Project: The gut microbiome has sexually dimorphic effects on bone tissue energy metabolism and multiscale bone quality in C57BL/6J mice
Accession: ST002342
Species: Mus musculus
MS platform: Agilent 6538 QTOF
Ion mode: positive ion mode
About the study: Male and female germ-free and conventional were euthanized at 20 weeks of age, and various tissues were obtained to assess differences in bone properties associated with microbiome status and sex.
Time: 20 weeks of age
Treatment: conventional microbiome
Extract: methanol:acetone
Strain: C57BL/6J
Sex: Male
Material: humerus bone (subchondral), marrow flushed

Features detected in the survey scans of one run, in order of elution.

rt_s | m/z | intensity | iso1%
652 | 305.148 | 1.7e3 | -
652 | 126.089 | 1.6e3 | -
654 | 172.861 | 1.5e3 | -
654 | 295.188 | 1.3e3 | -
656 | 115.960 | 2.7e3 | -
656 | 116.928 | 1.1e3 | -
657 | 123.054 | 2.0e3 | -
657 | 133.072 | 1.1e3 | -
657 | 102.007 | 8.3e2 | -
658 | 158.946 | 1.2e3 | -
658 | 128.956 | 1.2e3 | -
658 | 226.173 | 9.4e2 | -
660 | 214.136 | 2.0e3 | -
661 | 102.937 | 1.5e3 | -
661 | 124.260 | 8.4e2 | -
661 | 124.214 | 8.3e2 | -
664 | 213.881 | 2.2e3 | -
664 | 124.175 | 1.0e3 | -
664 | 267.119 | 1.0e3 | -
664 | 124.249 | 9.8e2 | -
664 | 144.923 | 8.5e2 | -
665 | 132.099 | 1.5e3 | -
665 | 246.857 | 1.3e3 | -
665 | 193.928 | 1.1e3 | -
668 | 305.154 | 1.9e3 | -
668 | 113.939 | 1.7e3 | -
668 | 158.972 | 1.4e3 | -
668 | 110.970 | 1.2e3 | -
668 | 220.854 | 1.2e3 | -
669 | 148.110 | 1.9e3 | -
671 | 220.875 | 1.2e3 | -
671 | 289.119 | 1.0e3 | -
673 | 141.957 | 2.9e3 | -
673 | 132.071 | 1.3e3 | -
673 | 265.881 | 8.1e2 | -
675 | 184.883 | 4.4e3 | -
675 | 126.961 | 3.5e3 | -
675 | 179.904 | 1.2e3 | -
675 | 222.895 | 1.1e3 | -
675 | 110.956 | 1.1e3 | -
675 | 124.179 | 8.6e2 | -
676 | 157.886 | 1.5e3 | -
676 | 226.152 | 1.4e3 | -
676 | 161.101 | 1.3e3 | -
676 | 107.070 | 1.3e3 | -
676 | 141.933 | 1.1e3 | -
676 | 126.089 | 1.0e3 | -
678 | 141.953 | 2.8e3 | -
678 | 124.163 | 1.2e3 | -
679 | 108.957 | 4.1e3 | -
679 | 125.960 | 1.5e3 | -
679 | 120.078 | 1.5e3 | -
679 | 197.915 | 1.2e3 | -
680 | 130.155 | 1.3e3 | -
680 | 215.083 | 9.5e2 | -
682 | 126.997 | 2.2e3 | -
682 | 197.910 | 1.6e3 | -
682 | 114.088 | 1.4e3 | -
683 | 193.991 | 1.4e3 | -
683 | 116.947 | 1.4e3 | -
683 | 297.164 | 1.1e3 | -
684 | 353.263 | 2.0e3 | -
686 | 120.968 | 3.5e3 | -
686 | 305.148 | 1.8e3 | -
686 | 175.118 | 1.6e3 | -
686 | 161.981 | 1.5e3 | -
686 | 134.891 | 1.3e3 | -
686 | 221.874 | 1.2e3 | -
687 | 220.880 | 1.2e3 | -
688 | 200.852 | 1.5e3 | -
688 | 381.291 | 1.0e3 | -
690 | 204.889 | 1.8e3 | -
691 | 136.069 | 1.4e3 | -
691 | 124.160 | 1.2e3 | -
693 | 217.097 | 3.4e3 | -
694 | 148.105 | 1.5e3 | -
694 | 139.104 | 1.3e3 | -
694 | 139.117 | 1.2e3 | -
694 | 122.141 | 8.8e2 | -
694 | 104.954 | 8.8e2 | -
695 | 198.125 | 1.1e3 | -
697 | 115.956 | 2.9e3 | -
698 | 138.965 | 1.2e3 | -
698 | 124.241 | 6.8e2 | -
699 | 120.964 | 2.6e3 | -
699 | 152.901 | 1.5e3 | -
699 | 121.086 | 1.4e3 | -
699 | 241.877 | 1.3e3 | -
699 | 128.948 | 1.3e3 | -
699 | 113.939 | 1.3e3 | -
699 | 158.972 | 1.1e3 | -
699 | 126.089 | 1.0e3 | -
701 | 102.127 | 2.3e3 | -
701 | 295.188 | 1.6e3 | -
701 | 134.887 | 1.1e3 | -
701 | 267.261 | 1.0e3 | -
702 | 124.986 | 1.2e3 | -
702 | 265.881 | 9.7e2 | -
703 | 246.857 | 1.2e3 | -
703 | 250.174 | 1.0e3 | -
703 | 144.990 | 8.5e2 | -
705 | 231.905 | 3.4e3 | -
705 | 175.915 | 1.3e3 | -
706 | 113.935 | 1.6e3 | -
707 | 204.884 | 1.7e3 | -
707 | 241.882 | 1.2e3 | -
709 | 305.154 | 1.9e3 | -
709 | 220.932 | 1.4e3 | -
709 | 197.915 | 1.1e3 | -
710 | 174.143 | 3.5e3 | -
710 | 148.110 | 1.7e3 | -
710 | 110.970 | 1.0e3 | -
712 | 108.961 | 3.4e3 | -
712 | 132.899 | 1.0e3 | -
712 | 269.129 | 1.0e3 | -
713 | 120.078 | 2.0e3 | -
713 | 324.886 | 1.2e3 | -
713 | 158.972 | 1.1e3 | -
714 | 158.959 | 1.4e3 | -
716 | 132.099 | 1.1e3 | -
716 | 110.974 | 8.9e2 | -
717 | 141.957 | 2.2e3 | -
717 | 141.933 | 1.0e3 | -
717 | 124.163 | 9.2e2 | -
717 | 1521.951 | 8.7e2 | -
718 | 221.874 | 1.2e3 | -
718 | 215.083 | 1.1e3 | -
720 | 166.128 | 1.7e3 | -
720 | 197.910 | 1.6e3 | -
720 | 200.852 | 1.3e3 | -
720 | 134.891 | 1.1e3 | -
721 | 132.063 | 1.6e3 | -
722 | 125.960 | 1.2e3 | -
722 | 246.857 | 1.0e3 | -
724 | 214.838 | 1.1e3 | -
725 | 137.958 | 2.6e3 | -
725 | 111.940 | 2.4e3 | -
725 | 121.086 | 1.4e3 | -
727 | 126.961 | 2.1e3 | -
727 | 295.188 | 1.5e3 | -
727 | 324.886 | 1.4e3 | -
727 | 116.928 | 1.3e3 | -
727 | 134.940 | 1.2e3 | -
727 | 160.176 | 1.1e3 | -
728 | 109.099 | 1.2e3 | -
729 | 113.935 | 1.2e3 | -
729 | 289.119 | 1.2e3 | -
729 | 123.154 | 9.7e2 | -
731 | 305.154 | 1.6e3 | -
731 | 140.915 | 1.2e3 | -
731 | 102.053 | 1.2e3 | -
732 | 139.100 | 1.7e3 | -
733 | 161.977 | 1.4e3 | -
733 | 102.937 | 1.1e3 | -
733 | 122.141 | 6.7e2 | -
736 | 139.117 | 8.0e2 | -
737 | 241.877 | 1.4e3 | -
737 | 230.900 | 1.3e3 | -
737 | 1243.956 | 1.2e3 | -
737 | 297.164 | 1.0e3 | -
739 | 102.127 | 2.0e3 | -
739 | 204.884 | 1.5e3 | -
743 | 111.943 | 1.9e3 | -
743 | 305.148 | 1.5e3 | -
743 | 172.861 | 1.0e3 | -
744 | 285.276 | 2.3e3 | -
744 | 104.104 | 1.5e3 | -
744 | 288.918 | 1.4e3 | -
744 | 125.960 | 9.4e2 | -
744 | 192.937 | 9.3e2 | -
744 | 215.119 | 8.2e2 | -
746 | 100.939 | 1.4e3 | -
746 | 324.886 | 1.2e3 | -
747 | 256.902 | 1.4e3 | -
747 | 198.125 | 1.1e3 | -
748 | 243.936 | 1.3e3 | -
748 | 349.176 | 8.3e2 | -
750 | 231.900 | 2.2e3 | -
750 | 158.946 | 1.2e3 | -
750 | 239.234 | 1.2e3 | -
750 | 102.937 | 1.1e3 | -
751 | 161.977 | 1.0e3 | -
751 | 110.056 | 9.1e2 | -
751 | 160.176 | 8.7e2 | -
752 | 217.103 | 4.5e3 | -
752 | 136.069 | 9.3e2 | -
752 | 148.906 | 8.2e2 | -
752 | 236.851 | 7.5e2 | -
754 | 441.294 | 8.6e2 | -
755 | 132.063 | 1.9e3 | -
755 | 282.902 | 1.1e3 | -
758 | 141.953 | 2.1e3 | -
758 | 212.135 | 1.4e3 | -
759 | 148.110 | 1.8e3 | -
759 | 166.128 | 1.7e3 | -
759 | 581.715 | 1.4e3 | -
759 | 109.073 | 1.2e3 | -
762 | 301.134 | 1.5e3 | -
762 | 100.074 | 1.3e3 | -
762 | 425.210 | 9.8e2 | -
763 | 158.972 | 1.9e3 | -
763 | 121.086 | 1.6e3 | -
765 | 305.154 | 2.1e3 | -
765 | 140.915 | 1.2e3 | -
765 | 172.856 | 1.1e3 | -
766 | 590.319 | 1.5e3 | -
767 | 137.106 | 3.3e3 | -
767 | 295.188 | 1.4e3 | -
767 | 122.946 | 1.1e3 | -
767 | 324.886 | 1.0e3 | -
767 | 152.901 | 1.0e3 | -
769 | 161.101 | 1.1e3 | -
769 | 132.099 | 9.9e2 | -
769 | 240.839 | 9.7e2 | -
770 | 201.883 | 1.1e3 | -
772 | 124.963 | 4.4e3 | -
772 | 139.104 | 1.3e3 | -
772 | 246.857 | 1.1e3 | -
772 | 106.062 | 9.3e2 | -
773 | 297.164 | 1.3e3 | -
773 | 130.982 | 9.0e2 | -
774 | 217.097 | 4.0e3 | -
774 | 193.991 | 1.0e3 | -
774 | 220.875 | 8.2e2 | -
776 | 213.886 | 1.2e3 | -
776 | 1521.959 | 1.1e3 | -
777 | 162.123 | 1.5e3 | -
777 | 102.937 | 1.4e3 | -
781 | 108.957 | 2.9e3 | -
781 | 161.977 | 1.3e3 | -
781 | 166.133 | 1.3e3 | -
782 | 124.963 | 3.8e3 | -
782 | 231.905 | 2.4e3 | -
782 | 291.187 | 1.2e3 | -
782 | 198.909 | 1.1e3 | -
784 | 305.154 | 1.9e3 | -
784 | 148.110 | 1.7e3 | -
784 | 267.113 | 1.0e3 | -
784 | 215.119 | 9.6e2 | -
785 | 200.852 | 8.7e2 | -
786 | 120.078 | 1.4e3 | -
788 | 114.955 | 2.0e3 | -
788 | 104.104 | 1.5e3 | -
788 | 226.901 | 1.1e3 | -
788 | 136.996 | 1.1e3 | -
789 | 250.174 | 1.0e3 | -
791 | 220.927 | 1.4e3 | -
791 | 132.063 | 1.3e3 | -
791 | 166.936 | 1.2e3 | -
792 | 128.948 | 1.5e3 | -
792 | 295.188 | 1.2e3 | -
793 | 166.128 | 1.9e3 | -
793 | 285.271 | 1.9e3 | -
793 | 161.981 | 1.2e3 | -
793 | 256.902 | 1.1e3 | -
793 | 134.940 | 1.1e3 | -
793 | 161.101 | 9.9e2 | -
793 | 319.219 | 9.2e2 | -
795 | 197.915 | 8.5e2 | -
796 | 137.958 | 2.5e3 | -
796 | 226.152 | 1.3e3 | -
797 | 217.097 | 3.5e3 | -
797 | 120.964 | 2.6e3 | -
797 | 157.886 | 1.1e3 | -
799 | 120.968 | 2.8e3 | -
801 | 132.099 | 1.1e3 | -
803 | 100.939 | 1.1e3 | -
804 | 121.086 | 1.1e3 | -
804 | 297.158 | 8.9e2 | -
806 | 111.940 | 2.0e3 | -
806 | 130.155 | 1.5e3 | -
806 | 160.176 | 1.2e3 | -
806 | 114.088 | 1.1e3 | -
806 | 102.937 | 1.0e3 | -
808 | 158.972 | 1.5e3 | -
810 | 164.925 | 1.9e3 | -
810 | 158.959 | 1.5e3 | -
810 | 140.915 | 1.3e3 | -
810 | 124.160 | 7.7e2 | -
811 | 113.939 | 1.3e3 | -
811 | 226.901 | 1.1e3 | -
811 | 324.886 | 9.7e2 | -
811 | 218.915 | 9.5e2 | -
811 | 100.074 | 8.4e2 | -
812 | 201.883 | 1.1e3 | -
814 | 241.877 | 1.1e3 | -
815 | 217.103 | 3.8e3 | -
816 | 220.932 | 1.4e3 | -
816 | 204.884 | 1.2e3 | -
816 | 121.086 | 9.6e2 | -
818 | 142.970 | 3.7e3 | -
818 | 139.104 | 1.6e3 | -
821 | 197.910 | 1.1e3 | -
821 | 142.945 | 1.0e3 | -
823 | 106.062 | 1.3e3 | -
823 | 197.915 | 1.2e3 | -
823 | 110.056 | 7.9e2 | -
825 | 120.964 | 3.6e3 | -
825 | 114.088 | 1.1e3 | -
826 | 161.977 | 1.4e3 | -
827 | 162.912 | 1.4e3 | -
827 | 139.002 | 1.1e3 | -
827 | 259.108 | 8.6e2 | -
829 | 130.155 | 1.2e3 | -
829 | 160.176 | 1.1e3 | -
830 | 148.906 | 1.0e3 | -
831 | 100.956 | 5.0e3 | -
831 | 108.961 | 2.3e3 | -
831 | 285.271 | 1.5e3 | -
831 | 116.973 | 1.2e3 | -
833 | 148.110 | 1.2e3 | -
833 | 102.053 | 1.2e3 | -
833 | 213.881 | 8.2e2 | -
833 | 161.981 | 7.9e2 | -
834 | 126.997 | 1.7e3 | -
834 | 111.940 | 1.6e3 | -
834 | 425.210 | 1.0e3 | -
834 | 267.119 | 8.1e2 | -
836 | 142.945 | 1.0e3 | -
837 | 141.957 | 2.2e3 | -
837 | 105.940 | 1.9e3 | -
841 | 294.896 | 1.7e3 | -
841 | 116.928 | 1.7e3 | -
841 | 120.078 | 1.5e3 | -
841 | 269.129 | 1.3e3 | -
841 | 110.056 | 1.1e3 | -
841 | 166.128 | 1.1e3 | -
841 | 193.991 | 1.0e3 | -
841 | 265.881 | 9.2e2 | -
842 | 240.953 | 1.0e3 | -
844 | 111.943 | 2.1e3 | -
844 | 243.936 | 1.4e3 | -
844 | 226.152 | 1.1e3 | -
845 | 226.906 | 1.1e3 | -
846 | 102.123 | 1.5e3 | -
846 | 106.062 | 1.1e3 | -
848 | 226.901 | 1.1e3 | -
849 | 285.276 | 2.2e3 | -
849 | 305.154 | 1.6e3 | -
849 | 142.945 | 1.0e3 | -
851 | 142.970 | 2.3e3 | -
851 | 291.187 | 1.0e3 | -
851 | 152.901 | 7.5e2 | -
852 | 231.905 | 2.0e3 | -
852 | 215.083 | 9.5e2 | -
853 | 289.119 | 1.2e3 | -
853 | 110.974 | 9.8e2 | -
855 | 126.965 | 1.7e3 | -
855 | 112.046 | 1.1e3 | -
856 | 120.968 | 3.4e3 | -
856 | 134.891 | 9.2e2 | -
857 | 114.951 | 1.9e3 | -
857 | 111.940 | 1.7e3 | -
857 | 100.074 | 1.2e3 | -
857 | 215.119 | 1.1e3 | -
857 | 175.118 | 8.0e2 | -
859 | 121.086 | 1.4e3 | -
859 | 102.053 | 1.2e3 | -
859 | 1521.952 | 1.0e3 | -
860 | 217.097 | 4.4e3 | -
860 | 139.104 | 9.3e2 | -
861 | 301.134 | 1.7e3 | -
861 | 305.154 | 1.4e3 | -
861 | 239.234 | 9.8e2 | -
864 | 110.941 | 2.1e3 | -
864 | 158.972 | 1.9e3 | -
864 | 102.127 | 1.3e3 | -
865 | 120.078 | 1.5e3 | -
865 | 160.176 | 1.3e3 | -
867 | 123.007 | 9.8e2 | -
867 | 134.940 | 8.1e2 | -
868 | 136.996 | 2.4e3 | -
868 | 162.123 | 1.5e3 | -
868 | 381.291 | 1.4e3 | -
868 | 130.155 | 1.2e3 | -
868 | 319.219 | 1.0e3 | -
870 | 132.899 | 1.2e3 | -
870 | 267.113 | 9.1e2 | -
871 | 161.977 | 1.6e3 | -
874 | 137.000 | 1.9e3 | -
875 | 116.928 | 1.6e3 | -
875 | 243.936 | 1.3e3 | -
875 | 102.007 | 7.6e2 | -
876 | 215.119 | 1.1e3 | -
876 | 176.926 | 9.5e2 | -
878 | 162.916 | 1.8e3 | -
878 | 166.128 | 1.4e3 | -
878 | 220.875 | 8.0e2 | -
879 | 217.103 | 4.7e3 | -
880 | 126.961 | 1.9e3 | -
880 | 276.886 | 1.0e3 | -
882 | 193.991 | 1.1e3 | -
882 | 113.935 | 1.1e3 | -
882 | 240.958 | 1.1e3 | -
883 | 143.991 | 1.8e3 | -
883 | 198.909 | 1.3e3 | -
883 | 289.119 | 1.1e3 | -
883 | 160.176 | 1.0e3 | -
885 | 218.915 | 1.5e3 | -
885 | 256.902 | 1.1e3 | -
